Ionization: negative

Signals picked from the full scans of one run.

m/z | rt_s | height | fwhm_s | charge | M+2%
163.853 | 489 | 6.1e0 | 5 | - | -
171.879 | 489 | 3.0e0 | 5 | - | -
172.873 | 490 | 7.1e0 | 7 | - | -
146.944 | 491 | 1.5e1 | 6 | - | -
509.244 | 491 | 7.1e0 | 3 | - | -
102.952 | 492 | 2.0e1 | 9 | - | -
127.872 | 492 | 2.0e1 | 9 | - | -
206.972 | 493 | 1.4e1 | 5 | - | -
146.939 | 493 | 1.3e1 | 15 | - | -
102.948 | 494 | 2.1e1 | 3 | - | -
145.932 | 494 | 1.0e1 | 8 | - | -
159.868 | 494 | 8.8e0 | 4 | - | -
183.020 | 494 | 1.4e1 | 9 | - | -
534.138 | 494 | 8.6e0 | 6 | - | -
155.860 | 494 | 5.4e0 | 5 | - | -
104.924 | 494 | 4.1e0 | 4 | - | -
163.854 | 495 | 5.1e0 | 3 | - | -
119.002 | 496 | 7.1e0 | 4 | - | -
165.866 | 496 | 5.1e0 | 4 | - | -
187.978 | 496 | 4.1e0 | 7 | - | -
162.843 | 496 | 1.3e1 | 9 | - | -
117.931 | 497 | 2.0e1 | 4 | - | -
114.933 | 497 | 1.0e1 | 5 | - | -
137.010 | 498 | 3.7e1 | 17 | - | -
134.897 | 498 | 1.3e1 | 9 | - | -
197.817 | 498 | 5.1e0 | 4 | - | -
112.990 | 499 | 6.1e0 | 8 | - | -
100.930 | 499 | 1.9e1 | 7 | - | -
125.929 | 499 | 1.4e1 | 5 | - | -
174.881 | 500 | 1.0e1 | 5 | - | -
104.929 | 500 | 6.1e0 | 5 | - | -
125.875 | 501 | 3.0e1 | 12 | - | -
178.983 | 501 | 1.4e1 | 3 | - | -
117.930 | 501 | 2.6e1 | 10 | - | -
173.871 | 501 | 9.8e0 | 6 | - | -
141.870 | 501 | 7.1e0 | 4 | - | -
562.109 | 501 | 7.1e0 | 5 | - | -
189.863 | 501 | 6.3e0 | 7 | - | -
241.958 | 501 | 2.0e0 | 6 | - | -
162.846 | 502 | 1.3e1 | 9 | - | -
136.895 | 502 | 1.2e1 | 5 | - | -
164.911 | 503 | 3.0e0 | 4 | - | -
118.996 | 504 | 7.2e0 | 4 | - | -
128.929 | 504 | 5.4e0 | 5 | - | -
171.898 | 504 | 4.1e0 | 6 | - | -
158.924 | 504 | 3.0e0 | 4 | - | -
588.682 | 504 | 2.0e0 | 4 | - | -
172.836 | 505 | 9.5e0 | 4 | - | -
168.839 | 505 | 7.1e0 | 6 | - | -
113.934 | 505 | 4.1e0 | 6 | - | -
183.016 | 506 | 1.4e1 | 5 | - | -
114.934 | 506 | 1.0e1 | 4 | - | -
100.934 | 506 | 2.8e1 | 6 | - | -
162.986 | 506 | 1.1e1 | 13 | - | -
146.942 | 508 | 1.5e1 | 5 | - | -
677.153 | 508 | 4.1e0 | 4 | - | -
117.927 | 508 | 2.4e1 | 6 | - | -
134.991 | 508 | 1.1e1 | 17 | - | -
145.935 | 509 | 1.5e1 | 6 | - | -
100.929 | 510 | 2.1e1 | 4 | - | -
122.895 | 510 | 1.0e1 | 3 | - | -
144.921 | 510 | 7.6e0 | 4 | - | -
125.927 | 510 | 1.6e1 | 6 | - | -
155.872 | 510 | 6.1e0 | 4 | - | -
152.900 | 510 | 4.1e0 | 6 | - | -
172.864 | 511 | 7.1e0 | 4 | - | -
200.862 | 511 | 7.1e0 | 5 | - | -
189.867 | 511 | 5.1e0 | 4 | - | -
469.776 | 511 | 4.1e0 | 4 | - | -
146.938 | 512 | 2.0e1 | 8 | - | -
114.938 | 512 | 1.6e1 | 3 | - | -
117.931 | 512 | 2.0e1 | 8 | - | -
207.840 | 513 | 1.0e1 | 9 | - | -
577.104 | 513 | 7.1e0 | 4 | - | -
100.935 | 513 | 2.1e1 | 4 | - | -
235.924 | 513 | 3.0e0 | 6 | - | -
102.950 | 514 | 2.4e1 | 33 | - | -
101.934 | 514 | 7.2e0 | 4 | - | -
378.792 | 514 | 3.2e0 | 3 | - | -
160.929 | 514 | 2.0e0 | 7 | - | -
127.874 | 514 | 2.3e1 | 20 | - | -
146.945 | 514 | 1.3e1 | 7 | - | -
136.889 | 514 | 7.7e0 | 5 | - | -
241.812 | 514 | 4.1e0 | 4 | - | -
199.808 | 515 | 6.8e0 | 2 | - | -
103.918 | 515 | 1.3e1 | 7 | - | -
425.095 | 515 | 4.1e0 | 5 | - | -
170.876 | 515 | 4.1e0 | 3 | - | -
118.930 | 516 | 7.6e0 | 3 | - | -
127.870 | 517 | 2.3e1 | 7 | - | -
122.900 | 517 | 7.1e0 | 5 | - | -
137.011 | 517 | 3.6e1 | 14 | - | -
517.141 | 517 | 6.1e0 | 4 | - | -
123.910 | 517 | 5.1e0 | 4 | - | -
155.865 | 518 | 7.1e0 | 6 | - | -
127.955 | 518 | 3.0e0 | 3 | - | -
221.886 | 518 | 2.0e0 | 5 | - | -
197.810 | 518 | 1.2e1 | 4 | - | -
157.865 | 518 | 6.1e0 | 9 | - | -
130.886 | 518 | 3.0e0 | 4 | - | -
160.849 | 519 | 1.4e1 | 4 | - | -
134.992 | 519 | 9.1e0 | 5 | - | -
189.862 | 519 | 5.1e0 | 5 | - | -
198.872 | 519 | 4.1e0 | 4 | - | -
989.397 | 519 | 2.0e0 | 4 | - | -
100.929 | 520 | 2.3e1 | 4 | - | -
152.907 | 520 | 4.1e0 | 4 | - | -
645.636 | 520 | 3.0e0 | 5 | - | -
115.923 | 521 | 3.9e1 | 25 | - | -
123.906 | 521 | 5.7e0 | 4 | - | -
101.938 | 521 | 7.0e0 | 5 | - | -
157.865 | 521 | 6.1e0 | 9 | - | -
921.482 | 521 | 2.0e0 | 5 | - | -
822.491 | 521 | 2.0e0 | 5 | - | -
206.979 | 522 | 1.8e1 | 6 | - | -
168.846 | 522 | 1.3e1 | 3 | - | -
165.896 | 522 | 4.1e0 | 7 | - | -
155.861 | 522 | 4.1e0 | 4 | - | -
100.933 | 523 | 2.3e1 | 9 | - | -
178.976 | 523 | 7.9e0 | 6 | - | -
153.877 | 523 | 3.0e0 | 5 | - | -
849.482 | 523 | 2.0e0 | 7 | - | -
250.839 | 523 | 2.0e0 | 5 | - | -
112.990 | 524 | 5.1e0 | 6 | - | -
118.944 | 524 | 4.3e0 | 5 | - | -
127.877 | 524 | 1.8e1 | 6 | - | -
741.416 | 524 | 3.0e0 | 3 | - | -
497.696 | 524 | 3.0e0 | 4 | - | -
603.138 | 524 | 2.0e0 | 7 | - | -
508.725 | 525 | 2.0e0 | 4 | - | -
121.024 | 525 | 2.0e0 | 4 | - | -
136.896 | 525 | 1.4e1 | 7 | - | -
105.936 | 525 | 3.0e0 | 4 | - | -
125.875 | 526 | 3.4e1 | 18 | - | -
206.920 | 526 | 4.1e0 | 3 | - | -
103.921 | 527 | 1.6e1 | 19 | - | -
125.929 | 527 | 1.5e1 | 8 | - | -
135.903 | 527 | 1.2e1 | 2 | - | -
172.875 | 527 | 6.7e0 | 4 | - | -
125.879 | 527 | 2.8e1 | 4 | - | -
160.844 | 527 | 1.5e1 | 7 | - | -
195.814 | 527 | 1.1e1 | 7 | - | -
128.882 | 527 | 4.1e0 | 5 | - | -
335.790 | 527 | 4.1e0 | 6 | - | -
157.858 | 528 | 4.1e0 | 3 | - | -
151.879 | 528 | 7.1e0 | 3 | - | -
172.834 | 528 | 7.1e0 | 6 | - | -
405.721 | 528 | 2.0e0 | 4 | - | -
134.894 | 529 | 1.4e1 | 4 | - | -
206.975 | 529 | 1.4e1 | 4 | - | -
118.930 | 529 | 1.3e1 | 2 | - | -
112.986 | 529 | 9.0e0 | 4 | - | -
179.854 | 529 | 7.1e0 | 6 | - | -
209.147 | 529 | 2.0e0 | 4 | - | -
100.935 | 530 | 2.2e1 | 3 | - | -
219.879 | 530 | 4.1e0 | 3 | - | -
440.833 | 530 | 2.0e0 | 5 | - | -
171.936 | 530 | 5.4e0 | 5 | - | -
137.010 | 531 | 3.4e1 | 10 | - | -
190.935 | 531 | 7.3e0 | 4 | - | -
143.980 | 531 | 5.1e0 | 4 | - | -
137.908 | 531 | 4.1e0 | 6 | - | -
113.925 | 531 | 4.1e0 | 4 | - | -
128.930 | 531 | 3.0e0 | 6 | - | -
132.904 | 531 | 3.0e0 | 4 | - | -
175.870 | 532 | 7.1e0 | 4 | - | -
169.899 | 532 | 4.1e0 | 4 | - | -
137.011 | 532 | 3.6e1 | 15 | - | -
146.936 | 533 | 1.3e1 | 6 | - | -
262.858 | 533 | 1.2e1 | 3 | - | -
217.867 | 533 | 1.0e1 | 6 | - | -
272.789 | 533 | 5.1e0 | 5 | - | -
172.877 | 534 | 5.1e0 | 4 | - | -
125.875 | 534 | 2.9e1 | 2 | - | -
112.987 | 534 | 7.1e0 | 5 | - | -
182.886 | 534 | 6.1e0 | 5 | - | -
143.869 | 534 | 4.1e0 | 5 | - | -
216.858 | 535 | 7.3e0 | 5 | - | -
101.935 | 535 | 8.0e0 | 5 | - | -
125.928 | 536 | 1.5e1 | 4 | - | -
141.871 | 536 | 8.1e0 | 5 | - | -
134.898 | 537 | 1.6e1 | 7 | - | -
162.986 | 537 | 1.3e1 | 5 | - | -
676.030 | 537 | 1.0e1 | 7 | - | -
168.846 | 537 | 8.1e0 | 7 | - | -
135.900 | 537 | 7.1e0 | 8 | - | -
648.340 | 537 | 5.1e0 | 3 | - | -
510.035 | 538 | 2.5e1 | 4 | - | -
501.143 | 538 | 1.4e1 | 5 | - | -
647.012 | 538 | 1.9e1 | 4 | - | -
123.905 | 539 | 9.6e0 | 4 | - | -
170.872 | 540 | 6.6e0 | 4 | - | -
103.918 | 540 | 1.7e1 | 9 | - | -
206.972 | 540 | 1.7e1 | 7 | - | -
146.945 | 540 | 1.5e1 | 5 | - | -
144.921 | 540 | 1.2e1 | 5 | - | -
168.836 | 540 | 8.0e0 | 4 | - | -
512.041 | 541 | 1.6e1 | 4 | - | -
648.023 | 542 | 5.1e0 | 3 | - | -
114.935 | 542 | 1.5e1 | 7 | - | -
134.994 | 542 | 1.1e1 | 5 | - | -
177.849 | 542 | 4.1e0 | 4 | - | -
207.841 | 543 | 7.1e0 | 6 | - | -
161.861 | 543 | 9.1e0 | 4 | - | -
178.978 | 544 | 1.1e1 | 4 | - | -
134.987 | 544 | 1.0e1 | 7 | - | -
153.874 | 544 | 9.1e0 | 5 | - | -
101.935 | 544 | 8.1e0 | 8 | - | -
162.990 | 545 | 1.0e1 | 3 | - | -
172.834 | 545 | 1.0e1 | 3 | - | -
236.108 | 545 | 4.6e1 | 4 | - | -
172.875 | 545 | 8.2e0 | 4 | - | -
125.874 | 546 | 3.5e1 | 3 | - | -
221.158 | 546 | 2.8e1 | 10 | - | -
171.877 | 546 | 7.1e0 | 4 | - | -
405.268 | 546 | 7.1e0 | 5 | - | -
438.092 | 546 | 7.1e0 | 6 | - | -
174.831 | 546 | 5.9e0 | 4 | - | -
137.013 | 547 | 3.1e1 | 2 | - | -
103.923 | 547 | 1.2e1 | 4 | - | -
162.841 | 547 | 1.2e1 | 3 | - | -
157.872 | 547 | 8.1e0 | 7 | - | -
159.872 | 547 | 8.1e0 | 3 | - | -
556.028 | 547 | 8.1e0 | 6 | - | -
151.885 | 547 | 6.8e0 | 5 | - | -
100.931 | 547 | 2.9e1 | 9 | - | -
151.877 | 547 | 8.1e0 | 4 | - | -
188.862 | 547 | 4.1e0 | 4 | - | -
164.838 | 548 | 7.9e0 | 6 | - | -
174.874 | 548 | 1.3e1 | 5 | - | -
136.890 | 548 | 1.1e1 | 8 | - | -
368.984 | 549 | 1.9e1 | 4 | - | -
178.986 | 549 | 9.9e0 | 3 | - | -
172.829 | 549 | 7.1e0 | 3 | - | -
585.010 | 549 | 5.1e0 | 5 | - | -
236.108 | 550 | 4.3e1 | 5 | - | -
162.989 | 550 | 1.2e1 | 3 | - | -
118.925 | 550 | 5.1e0 | 6 | - | -
206.976 | 551 | 1.9e1 | 7 | - | -
135.905 | 551 | 1.1e1 | 7 | - | -
137.010 | 552 | 3.8e1 | 3 | - | -
118.990 | 552 | 6.1e0 | 7 | - | -
103.919 | 553 | 1.2e1 | 8 | - | -
208.839 | 553 | 5.1e0 | 4 | - | -
272.811 | 553 | 3.0e0 | 3 | - | -
117.929 | 553 | 2.9e1 | 28 | - | -
114.936 | 553 | 1.5e1 | 8 | - | -
146.936 | 553 | 1.3e1 | 6 | - | -
145.935 | 554 | 1.5e1 | 7 | - | -
123.904 | 554 | 8.1e0 | 3 | - | -
165.904 | 555 | 6.1e0 | 3 | - | -
631.032 | 555 | 6.1e0 | 5 | - | -
136.896 | 555 | 1.0e1 | 5 | - | -
207.841 | 555 | 8.9e0 | 3 | - | -
531.096 | 556 | 2.8e1 | 4 | - | -
173.874 | 556 | 1.3e1 | 5 | - | -
188.900 | 556 | 5.1e0 | 4 | - | -
556.017 | 556 | 1.0e1 | 5 | - | -
171.892 | 557 | 8.1e0 | 2 | - | -
112.991 | 557 | 6.9e0 | 4 | - | -
153.879 | 557 | 6.1e0 | 6 | - | -
195.825 | 557 | 6.1e0 | 4 | - | -
125.931 | 558 | 1.8e1 | 8 | - | -
137.900 | 558 | 5.1e0 | 4 | - | -
206.981 | 558 | 1.8e1 | 5 | - | -
160.847 | 558 | 1.7e1 | 8 | - | -
163.864 | 558 | 6.5e0 | 4 | - | -
159.870 | 559 | 8.8e0 | 4 | - | -
134.899 | 559 | 1.9e1 | 7 | - | -
102.951 | 560 | 2.6e1 | 85 | - | -
173.878 | 560 | 1.0e1 | 3 | - | -
528.104 | 560 | 7.7e0 | 3 | - | -
531.098 | 561 | 2.7e1 | 4 | - | -
183.017 | 561 | 1.5e1 | 13 | - | -
101.937 | 561 | 5.1e0 | 3 | - | -
162.840 | 561 | 1.6e1 | 11 | - | -
162.987 | 562 | 1.1e1 | 13 | - | -
178.979 | 562 | 1.1e1 | 14 | - | -
128.937 | 562 | 3.0e0 | 5 | - | -
137.010 | 563 | 4.1e1 | 24 | - | -
144.923 | 563 | 1.6e1 | 10 | - | -
145.933 | 563 | 1.4e1 | 4 | - | -
141.873 | 563 | 7.1e0 | 3 | - | -
123.899 | 563 | 4.5e0 | 6 | - | -
103.923 | 563 | 1.9e1 | 9 | - | -
179.840 | 563 | 6.1e0 | 5 | - | -
103.920 | 564 | 1.4e1 | 7 | - | -
339.210 | 564 | 1.0e1 | 7 | - | -
172.870 | 564 | 7.1e0 | 3 | - | -
334.788 | 564 | 4.1e0 | 6 | - | -
143.986 | 564 | 4.1e0 | 6 | - | -
134.893 | 565 | 1.9e1 | 7 | - | -
293.186 | 565 | 1.6e1 | 3 | - | -
114.937 | 566 | 1.4e1 | 5 | - | -
183.015 | 566 | 1.0e1 | 6 | - | -
141.870 | 566 | 9.1e0 | 6 | - | -
368.983 | 567 | 4.1e1 | 9 | - | -
170.832 | 567 | 1.0e1 | 5 | - | -
207.842 | 567 | 9.1e0 | 6 | - | -
135.905 | 567 | 9.1e0 | 2 | - | -
120.904 | 567 | 4.1e0 | 6 | - | -
159.867 | 567 | 1.2e1 | 9 | - | -
134.993 | 567 | 9.1e0 | 3 | - | -
187.975 | 567 | 5.7e0 | 4 | - | -
262.780 | 567 | 4.1e0 | 5 | - | -
1723.902 | 567 | 3.0e0 | 5 | - | -
115.923 | 568 | 4.5e1 | 12 | - | -
127.873 | 568 | 2.6e1 | 28 | - | -
218.866 | 568 | 1.5e1 | 3 | - | -
168.988 | 568 | 1.4e1 | 5 | - | -
150.914 | 568 | 5.7e0 | 5 | - | -
125.929 | 568 | 1.6e1 | 4 | - | -
174.878 | 568 | 1.0e1 | 6 | - | -
190.936 | 568 | 6.1e0 | 3 | - | -
163.846 | 568 | 6.1e0 | 4 | - | -
126.881 | 568 | 3.0e0 | 4 | - | -
236.111 | 569 | 2.9e1 | 9 | - | -
146.944 | 569 | 1.2e1 | 4 | - | -
405.283 | 569 | 1.2e1 | 6 | - | -
215.872 | 569 | 5.1e0 | 4 | - | -
126.934 | 569 | 5.1e0 | 6 | - | -
129.877 | 569 | 4.1e0 | 4 | - | -
195.815 | 569 | 1.5e1 | 3 | - | -
135.901 | 569 | 1.0e1 | 5 | - | -
190.936 | 569 | 6.1e0 | 3 | - | -
141.926 | 570 | 2.0e0 | 6 | - | -
183.020 | 570 | 1.4e1 | 7 | - | -
148.903 | 571 | 4.1e0 | 5 | - | -
161.862 | 572 | 1.1e1 | 4 | - | -
112.987 | 572 | 1.0e1 | 10 | - | -
117.933 | 572 | 2.2e1 | 8 | - | -
352.866 | 573 | 3.0e0 | 4 | - | -
129.860 | 573 | 2.0e0 | 3 | - | -
146.939 | 574 | 1.6e1 | 3 | - | -
405.279 | 576 | 1.6e1 | 5 | - | -
188.857 | 576 | 8.1e0 | 6 | - | -
187.859 | 576 | 8.1e0 | 3 | - | -
104.930 | 576 | 4.1e0 | 4 | - | -
157.865 | 576 | 9.1e0 | 5 | - | -
162.841 | 577 | 1.7e1 | 4 | - | -
141.878 | 578 | 5.1e0 | 3 | - | -
227.795 | 578 | 2.0e0 | 6 | - | -
205.840 | 578 | 9.1e0 | 9 | - | -
128.929 | 578 | 4.1e0 | 4 | - | -
183.016 | 579 | 1.1e1 | 4 | - | -
118.020 | 579 | 4.1e0 | 3 | - | -
114.940 | 579 | 1.4e1 | 8 | - | -
145.932 | 580 | 1.4e1 | 6 | - | -
122.895 | 580 | 6.1e0 | 6 | - | -
155.868 | 580 | 5.6e0 | 5 | - | -
261.835 | 580 | 3.0e0 | 5 | - | -
127.873 | 580 | 2.4e1 | 6 | - | -
118.992 | 580 | 8.1e0 | 9 | - | -
198.877 | 580 | 4.1e0 | 3 | - | -
171.937 | 580 | 3.0e0 | 5 | - | -
112.988 | 581 | 7.5e0 | 4 | - | -
151.878 | 581 | 7.1e0 | 3 | - | -
174.832 | 581 | 6.7e0 | 5 | - | -
173.870 | 581 | 1.2e1 | 3 | - | -
195.813 | 582 | 1.2e1 | 4 | - | -
135.904 | 582 | 8.0e0 | 5 | - | -
368.983 | 582 | 2.5e1 | 3 | - | -
146.940 | 582 | 1.8e1 | 3 | - | -
811.575 | 582 | 2.0e0 | 5 | - | -
100.934 | 583 | 2.7e1 | 29 | - | -
103.921 | 583 | 1.3e1 | 8 | - | -
207.844 | 583 | 9.1e0 | 5 | - | -
168.990 | 583 | 6.1e0 | 4 | - | -
197.853 | 583 | 6.1e0 | 5 | - | -
975.339 | 583 | 2.0e0 | 4 | - | -
162.841 | 584 | 1.8e1 | 8 | - | -
405.278 | 584 | 9.7e0 | 3 | - | -
199.802 | 584 | 8.7e0 | 3 | - | -
157.871 | 584 | 4.7e0 | 4 | - | -
136.891 | 585 | 1.0e1 | 6 | - | -
134.896 | 586 | 2.4e1 | 10 | - | -
214.863 | 586 | 3.0e0 | 4 | - | -
126.882 | 586 | 2.0e0 | 2 | - | -
183.020 | 587 | 1.2e1 | 4 | - | -
160.844 | 587 | 2.1e1 | 15 | - | -
168.836 | 587 | 9.1e0 | 7 | - | -
122.897 | 587 | 7.1e0 | 3 | - | -
117.928 | 588 | 2.9e1 | 5 | - | -
162.989 | 588 | 1.5e1 | 6 | - | -
123.904 | 589 | 8.1e0 | 5 | - | -
118.987 | 589 | 6.2e0 | 3 | - | -
171.901 | 589 | 5.1e0 | 6 | - | -
368.987 | 589 | 2.2e1 | 6 | - | -
206.974 | 589 | 1.7e1 | 8 | - | -
195.811 | 590 | 1.3e1 | 5 | - | -
112.987 | 590 | 8.1e0 | 12 | - | -
584.174 | 590 | 7.1e0 | 5 | - | -
174.829 | 590 | 5.1e0 | 7 | - | -
531.286 | 590 | 2.4e1 | 6 | - | -
199.814 | 590 | 1.0e1 | 4 | - | -
253.099 | 590 | 7.1e0 | 4 | - | -
217.865 | 591 | 1.3e1 | 5 | - | -
136.893 | 591 | 7.1e0 | 6 | - | -
250.195 | 591 | 3.0e0 | 3 | - | -
182.868 | 591 | 7.1e0 | 7 | - | -
